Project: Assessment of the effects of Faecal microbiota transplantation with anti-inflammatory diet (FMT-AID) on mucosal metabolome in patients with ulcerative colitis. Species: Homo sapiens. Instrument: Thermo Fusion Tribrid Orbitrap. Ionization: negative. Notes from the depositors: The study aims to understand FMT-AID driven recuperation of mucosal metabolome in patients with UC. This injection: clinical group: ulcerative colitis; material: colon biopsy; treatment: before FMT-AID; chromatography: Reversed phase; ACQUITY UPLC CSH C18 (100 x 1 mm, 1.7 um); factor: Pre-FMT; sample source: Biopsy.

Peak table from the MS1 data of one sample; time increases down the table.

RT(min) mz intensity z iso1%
4.98 159.0296 1.0e4 - -
5.01 530.2734 8.4e4 1 28
5.01 612.1409 2.4e4 - -
5.01 153.0190 1.9e4 - -
5.01 598.2610 1.5e4 - -
5.01 201.1130 1.1e4 - -
5.04 221.1028 1.1e5 - -
5.04 418.1288 8.7e4 - -
5.04 277.1193 2.1e4 - -
5.04 464.2501 1.8e4 - -
5.04 149.0646 1.4e4 - -
5.07 286.0907 1.1e5 - -
5.07 440.2627 2.3e4 - -
5.07 91.0048 2.3e4 - -
5.07 324.0371 2.1e4 - -
5.07 207.0872 2.0e4 - -
5.07 222.9497 1.5e4 - -
5.07 88.0401 1.5e4 - -
5.07 424.8182 1.1e4 - -
5.09 417.1239 5.3e4 - -
5.09 387.2251 1.9e4 - -
5.09 309.8702 1.4e4 - -
5.09 633.1191 1.1e4 - -
5.09 158.9408 1.0e4 - -
5.12 611.1370 1.2e5 - -
5.12 352.1039 2.5e4 - -
5.15 344.0402 1.4e5 1 12
5.15 206.0457 1.2e5 - -
5.15 123.0086 6.3e4 - -
5.15 197.8077 6.2e4 - -
5.15 195.8106 4.6e4 - -
5.15 146.9231 2.8e4 - -
5.15 184.0613 1.8e4 - -
5.15 160.0401 1.4e4 - -
5.15 429.2103 1.3e4 - -
5.18 208.0435 2.2e5 - -
5.18 249.0702 1.6e5 - -
5.18 215.0824 7.7e4 - -
5.18 363.0633 7.3e4 - -
5.18 259.8161 2.8e4 - -
5.18 420.8415 1.3e4 - -
5.18 366.0221 1.2e4 - -
5.18 145.0867 1.2e4 - -
5.18 219.9310 1.1e4 - -
5.21 727.4003 1.9e5 1 36
5.21 749.3820 2.4e4 - -
5.21 291.8652 1.7e4 - -
5.21 222.9480 1.4e4 - -
5.21 172.8676 1.4e4 - -
5.21 288.1564 1.3e4 - -
5.21 513.1967 1.2e4 - -
5.21 446.0724 1.2e4 - -
5.21 215.0923 1.1e4 - -
5.21 375.8439 1.1e4 - -
5.21 449.5882 1.1e4 - -
5.21 311.8334 1.1e4 - -
5.24 483.2187 4.3e4 - -
5.24 337.0444 3.6e4 - -
5.24 451.2080 2.3e4 - -
5.24 241.8920 2.2e4 - -
5.24 573.2640 1.4e4 - -
5.24 232.9349 1.0e4 - -
5.27 572.1151 2.4e5 1 17
5.27 189.0766 1.1e5 - -
5.27 269.1143 2.7e4 - -
5.27 214.0486 2.3e4 - -
5.27 640.1027 1.9e4 - -
5.27 486.2319 1.8e4 - -
5.27 716.2264 1.6e4 - -
5.27 449.1792 1.2e4 - -
5.27 251.1037 1.2e4 - -
5.27 203.8861 1.1e4 - -
5.30 583.2739 4.3e4 - -
5.30 476.0934 4.2e4 - -
5.30 143.9326 3.4e4 - -
5.30 197.0584 2.9e4 - -
5.30 744.4269 2.1e4 - -
5.30 127.8700 1.1e4 - -
5.30 167.8364 1.1e4 - -
5.30 271.8349 1.1e4 - -
5.33 136.8629 2.6e4 - -
5.33 391.9009 2.0e4 - -
5.33 154.0508 1.4e4 - -
5.33 187.8735 1.3e4 - -
5.33 315.1675 1.2e4 - -
5.35 488.1712 1.5e4 - -
5.35 221.0930 1.3e4 - -
5.35 83.9307 1.1e4 - -
5.38 309.0552 1.8e5 - -
5.38 263.0496 1.3e5 - -
5.38 364.1533 7.5e4 - -
5.38 89.0255 1.5e4 - -
5.38 164.8953 1.3e4 - -
5.41 185.0429 2.2e5 - -
5.41 199.9781 1.7e5 - -
5.41 176.0384 4.3e4 - -
5.41 261.9781 4.0e4 - -
5.41 175.0141 3.6e4 - -
5.41 146.9231 3.4e4 - -
5.41 100.0039 1.6e4 - -
5.44 202.0331 8.9e4 - -
5.44 245.1142 3.5e4 - -
5.44 612.3480 3.1e4 - -
5.44 316.1513 2.1e4 - -
5.44 238.9127 1.2e4 - -
5.44 142.9248 1.2e4 - -
5.47 339.0575 1.6e5 - -
5.47 394.0107 7.0e4 - -
5.47 348.0052 6.9e4 - -
5.47 261.0412 6.3e4 - -
5.47 333.0407 5.9e4 - -
5.47 349.0132 5.4e4 - -
5.47 329.0287 3.6e4 - -
5.47 407.0451 3.3e4 - -
5.47 287.0440 3.0e4 - -
5.47 351.0133 2.8e4 - -
5.47 443.9931 2.6e4 - -
5.47 401.0282 2.3e4 - -
5.47 417.0006 2.1e4 - -
5.47 466.0524 1.2e4 - -
5.50 251.1136 6.2e4 - -
5.50 167.0323 5.8e4 - -
5.50 461.9984 3.1e4 - -
5.50 317.0629 2.4e4 - -
5.50 450.0884 2.1e4 - -
5.53 382.1007 1.7e5 1 15
5.53 583.3606 5.2e4 - -
5.56 547.3157 2.7e4 - -
5.56 588.0760 2.3e4 - -
5.56 112.9873 1.5e4 - -
5.59 142.0660 1.9e5 - -
5.59 245.1295 1.6e5 - -
5.59 291.1351 7.5e4 - -
5.59 326.0470 2.8e4 - -
5.59 513.3412 1.5e4 - -
5.61 227.1400 8.6e4 1 12
5.61 400.1980 8.5e4 1 16
5.61 273.0020 5.8e4 - -
5.61 416.2154 4.5e4 - -
5.61 732.2890 3.9e4 - -
5.61 541.2998 3.1e4 - -
5.61 277.0653 2.6e4 - -
5.61 111.0086 1.6e4 - -
5.61 295.1276 1.5e4 - -
5.61 279.8567 1.1e4 - -
5.64 240.9941 2.1e5 - -
5.64 651.0981 1.9e5 1 19
5.64 481.1403 1.0e5 1 19
5.64 306.0766 9.9e4 - -
5.64 450.1556 5.9e4 - -
5.64 511.1509 4.9e4 - -
5.64 497.1895 4.6e4 - -
5.64 673.0800 3.3e4 - -
5.64 136.8629 3.2e4 - -
5.64 372.1891 2.9e4 - -
5.64 172.0977 2.2e4 - -
5.64 328.0586 1.7e4 - -
5.64 144.1028 1.3e4 - -
5.64 495.1195 1.2e4 - -
5.64 476.5585 1.1e4 - -
5.67 302.1359 4.7e4 - -
5.67 470.6691 1.2e4 - -
5.67 204.0301 1.2e4 - -
5.70 192.0664 6.5e4 - -
5.70 429.2108 4.3e4 - -
5.70 544.2266 4.1e4 - -
5.70 227.1037 3.8e4 - -
5.70 143.0348 3.6e4 - -
5.70 219.0873 2.9e4 - -
5.70 127.0399 2.9e4 - -
5.70 489.5720 2.4e4 - -
5.70 259.0759 2.2e4 - -
5.70 237.9303 1.4e4 - -
5.70 105.0191 1.2e4 - -
5.70 233.9468 1.2e4 - -
5.70 101.0607 1.1e4 - -
5.73 176.0352 1.1e5 - -
5.73 126.9049 9.1e4 - -
5.73 249.0381 5.6e4 - -
5.73 516.2431 2.4e4 - -
5.73 208.0615 2.2e4 - -
5.73 163.0399 1.8e4 - -
5.76 219.0511 6.1e4 - -
5.76 136.8630 3.8e4 - -
5.76 146.9232 3.4e4 - -
5.76 251.1137 3.0e4 - -
5.76 428.2885 2.3e4 - -
5.76 529.2634 1.5e4 - -
5.79 314.1726 1.7e4 - -
5.79 99.0451 1.5e4 - -
5.79 309.1025 1.1e4 - -
5.79 360.1782 1.1e4 - -
5.85 192.0302 1.6e5 - -
5.85 258.0420 8.9e4 - -
5.85 174.0196 7.4e4 - -
5.85 191.0574 5.4e4 - -
5.85 197.9023 3.6e4 - -
5.85 192.0500 3.6e4 - -
5.85 275.0324 3.4e4 - -
5.85 255.0262 2.9e4 - -
5.85 322.1413 2.8e4 - -
5.85 289.9800 2.3e4 - -
5.85 252.9164 2.1e4 - -
5.85 206.9676 1.8e4 - -
5.85 188.0352 1.7e4 - -
5.85 175.0274 1.7e4 - -
5.85 115.9227 1.6e4 - -
5.85 275.9062 1.5e4 - -
5.85 187.0613 1.4e4 - -
5.85 558.0652 1.4e4 - -
5.85 248.0132 1.3e4 - -
5.85 457.5859 1.3e4 - -
5.85 162.0196 1.2e4 - -
5.85 284.1620 1.2e4 - -
5.85 326.0393 1.1e4 - -
5.87 549.0885 8.6e4 1 20
5.87 627.1342 1.8e4 - -
5.87 248.9001 1.4e4 - -
5.90 259.1302 1.2e5 - -
5.90 179.0573 1.2e5 - -
5.90 195.8108 8.5e4 - -
5.90 199.8050 5.0e4 - -
5.90 261.8511 3.5e4 - -
5.90 146.0246 3.3e4 - -
5.90 329.8387 1.5e4 - -
5.90 376.0668 1.4e4 - -
5.90 222.0773 1.3e4 - -
5.90 208.9346 1.1e4 - -
5.90 686.3013 1.1e4 - -
5.93 322.0029 5.1e4 - -
5.93 147.0323 4.1e4 - -
5.93 508.2059 4.0e4 - -
5.93 226.0278 4.0e4 - -
5.93 304.0442 3.3e4 - -
5.93 75.0085 2.5e4 - -
5.93 224.0565 1.6e4 - -
5.93 476.5588 1.2e4 - -
5.93 311.8339 1.0e4 - -
5.96 258.0387 1.7e5 - -
5.96 206.0459 1.5e5 - -
5.96 197.8079 1.0e5 - -
5.96 326.0261 6.5e4 - -
5.96 159.0324 4.5e4 - -
5.96 228.0279 4.3e4 - -
5.96 335.9820 2.9e4 - -
5.96 220.0616 2.1e4 - -
5.96 635.4139 1.2e4 - -
5.99 684.3049 5.5e4 1 39
5.99 234.0410 3.8e4 - -
5.99 267.0262 3.4e4 - -
5.99 174.0561 2.8e4 - -
5.99 236.0566 1.6e4 - -
5.99 199.0013 1.6e4 - -
5.99 478.0679 1.5e4 - -
5.99 220.0253 1.5e4 - -
5.99 178.0509 1.1e4 - -
6.02 190.0538 7.4e4 - -
6.02 656.3639 4.1e4 1 33
6.05 588.1108 1.2e5 1 21
6.05 298.0700 8.0e4 - -
6.05 350.1362 1.9e4 - -
6.05 711.3573 1.8e4 - -
6.05 342.1675 1.7e4 - -
6.05 515.2847 1.4e4 - -
6.05 207.0147 1.3e4 - -
6.05 139.0147 1.2e4 - -
6.08 484.2035 5.2e4 - -
6.08 145.9235 4.5e4 - -
6.08 146.9233 4.4e4 - -
6.08 472.2423 1.7e4 - -
6.08 438.0752 1.3e4 - -
6.08 85.9464 1.3e4 - -
6.08 137.8989 1.1e4 - -
6.11 410.1577 7.0e4 - -
6.11 452.1926 2.4e4 - -
6.11 617.9601 2.4e4 - -
6.11 232.9352 1.1e4 - -
6.14 281.1123 1.1e5 - -
6.14 137.0243 1.1e5 - -
6.14 182.0459 8.1e4 - -
6.14 587.0306 4.7e4 - -
6.14 199.8994 1.2e4 - -
6.14 628.2965 1.2e4 - -
6.14 612.1220 1.2e4 - -
6.16 215.0827 1.1e5 - -
6.16 130.9364 2.0e4 - -
6.16 336.1206 1.9e4 - -
6.19 132.8677 2.4e5 - -
6.19 160.8420 1.6e5 - -
6.19 162.8391 1.5e5 - -
6.19 134.8648 1.0e5 - -
6.19 219.8455 9.1e4 - -
6.19 265.8512 8.3e4 - -
6.19 136.8631 6.7e4 - -
6.19 211.9180 6.5e4 - -
6.19 221.8425 5.9e4 - -
6.19 207.8368 5.8e4 - -
6.19 205.8397 5.5e4 - -
6.19 217.8656 5.2e4 - -
6.19 134.8659 5.0e4 - -
6.19 124.0073 3.1e4 - -
6.19 231.8714 2.8e4 - -
6.19 125.8731 2.3e4 - -
6.19 126.8810 2.3e4 - -
6.19 317.8307 2.2e4 - -
6.19 229.9162 1.8e4 - -
6.19 209.8338 1.6e4 - -
6.19 269.8382 1.5e4 - -
6.19 127.8702 1.4e4 - -
6.19 248.8876 1.3e4 - -
6.19 157.8628 1.3e4 - -
6.19 228.0646 1.2e4 - -
6.19 197.8898 1.1e4 - -
6.19 267.0728 1.1e4 - -
6.19 375.8444 1.1e4 - -
6.19 187.8738 1.0e4 - -
6.22 225.8973 1.1e5 - -
6.22 255.8223 9.4e4 - -
6.22 215.8685 8.5e4 - -
6.22 275.8799 5.9e4 - -
6.22 267.8483 4.8e4 - -
6.22 477.5662 4.0e4 - -
6.22 256.9553 2.1e4 - -
6.22 289.8858 2.1e4 - -
6.22 535.0380 2.0e4 - -
6.22 167.8366 1.5e4 - -
6.22 309.8566 1.5e4 - -
6.22 529.2639 1.0e4 - -
6.25 257.8194 9.8e4 - -
6.25 263.0093 4.7e4 - -
6.25 701.3856 2.5e4 - -
6.25 206.9727 2.5e4 - -
6.25 524.9399 2.0e4 - -
6.25 232.9445 1.6e4 - -
6.25 485.5637 1.5e4 - -
6.28 119.9074 7.3e4 - -
6.28 233.9308 5.4e4 - -
6.28 289.0656 4.3e4 - -
6.28 138.9800 3.3e4 - -
6.28 462.0676 2.2e4 - -
6.28 189.0769 1.9e4 - -
6.28 316.5320 1.8e4 - -
6.28 446.9066 1.5e4 - -
6.28 169.8336 1.2e4 - -
6.28 149.0648 1.1e4 - -
6.31 285.9087 1.5e5 - -
6.31 303.9138 5.5e4 - -
6.31 495.1202 5.5e4 - -
6.31 295.1402 3.6e4 - -
6.31 302.1072 2.3e4 - -
6.31 327.8595 1.5e4 - -
6.31 271.9296 1.3e4 - -
6.34 371.9013 5.5e4 - -
6.34 191.9462 5.3e4 - -
6.34 353.8963 3.5e4 - -
6.34 227.8944 3.4e4 - -
6.34 201.9061 3.1e4 - -
6.34 413.2050 2.3e4 - -
6.34 488.1718 2.1e4 - -
6.34 439.8891 1.3e4 - -
6.34 365.8839 1.2e4 - -
6.37 378.1694 1.2e5 - -
6.37 763.3581 9.8e4 2 80
6.37 325.5374 5.0e4 - -
6.37 146.9612 4.0e4 - -
6.37 178.9777 3.9e4 - -
6.37 628.0571 2.7e4 - -
6.37 353.0884 2.1e4 - -
6.37 240.9030 1.6e4 - -
6.37 490.8179 1.4e4 - -
6.37 504.1669 1.3e4 - -
6.40 220.0650 1.5e5 1 7
6.40 226.9661 5.5e4 - -
6.40 118.9326 2.5e4 - -
6.40 254.9172 2.4e4 - -
6.40 232.9148 2.0e4 - -
6.40 567.0533 1.9e4 - -
6.40 183.9130 1.1e4 - -
6.40 189.9211 1.0e4 - -
6.42 274.0338 5.6e4 - -
6.42 411.1277 4.7e4 - -
6.42 414.2143 4.3e4 - -
6.42 307.8907 4.0e4 - -
6.42 130.9835 2.6e4 - -
6.42 201.0770 2.6e4 - -
6.42 735.8318 2.5e4 2 71
6.42 121.9045 2.5e4 - -
6.42 216.8538 2.2e4 - -
6.42 275.9188 1.6e4 - -
6.42 421.8841 1.6e4 - -
6.42 288.0529 1.4e4 - -
6.42 132.9001 1.1e4 - -
6.42 191.9319 1.0e4 - -
6.45 283.9028 3.4e4 - -
6.45 172.0979 2.9e4 - -
6.45 277.8770 2.3e4 - -
6.45 257.0070 1.6e4 - -
6.45 220.0253 1.2e4 - -
6.45 559.2745 1.1e4 - -
6.48 101.9413 5.9e4 - -
